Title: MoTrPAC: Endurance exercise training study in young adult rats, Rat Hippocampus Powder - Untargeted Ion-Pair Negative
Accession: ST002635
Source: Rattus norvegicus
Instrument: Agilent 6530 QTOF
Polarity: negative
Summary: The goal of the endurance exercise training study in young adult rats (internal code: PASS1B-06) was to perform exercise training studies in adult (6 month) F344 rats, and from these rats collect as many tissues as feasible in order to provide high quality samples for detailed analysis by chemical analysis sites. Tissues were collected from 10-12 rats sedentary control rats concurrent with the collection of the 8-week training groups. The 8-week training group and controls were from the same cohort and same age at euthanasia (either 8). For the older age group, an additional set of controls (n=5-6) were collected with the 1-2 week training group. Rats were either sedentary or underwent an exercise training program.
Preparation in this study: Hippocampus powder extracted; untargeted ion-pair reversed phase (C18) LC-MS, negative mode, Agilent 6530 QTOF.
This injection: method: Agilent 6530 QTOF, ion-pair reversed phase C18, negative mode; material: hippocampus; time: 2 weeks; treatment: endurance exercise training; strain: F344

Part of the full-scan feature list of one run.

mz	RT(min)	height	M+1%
397.006	2.05	3.7e3	26
479.008	2.05	2.3e3	-
451.043	2.05	2.1e3	-
321.020	2.05	2.1e3	-
414.978	2.05	2.1e3	-
539.008	2.05	1.9e3	-
332.976	2.05	1.7e3	-
496.978	2.05	1.6e3	-
508.939	2.05	1.6e3	-
498.981	2.05	1.6e3	-
561.008	2.05	1.5e3	-
756.964	2.05	1.2e3	-
510.934	2.05	1.2e3	-
609.058	2.05	1.1e3	-
654.965	2.05	1.1e3	-
672.948	2.05	1.1e3	-
549.007	2.05	1.1e3	-
545.018	2.07	1.4e3	-
505.001	2.07	1.3e3	-
580.981	2.07	1.3e3	-
714.948	2.07	1.2e3	-
220.009	2.08	2.0e3	-
572.967	2.08	1.6e3	-
621.000	2.08	1.3e3	-
636.988	2.08	1.2e3	-
338.056	2.17	1.4e3	-
513.117	2.17	1.2e3	-
409.130	2.18	2.9e3	-
486.220	2.18	2.8e3	-
562.205	2.18	1.8e3	-
383.125	2.18	1.7e3	-
420.058	2.18	1.4e3	-
611.142	2.18	1.4e3	-
427.103	2.18	1.3e3	-
733.241	2.18	1.2e3	-
617.119	2.20	1.9e3	-
536.206	2.20	1.5e3	-
509.104	2.20	1.5e3	-
250.951	2.20	1.4e3	-
405.104	2.20	1.3e3	-
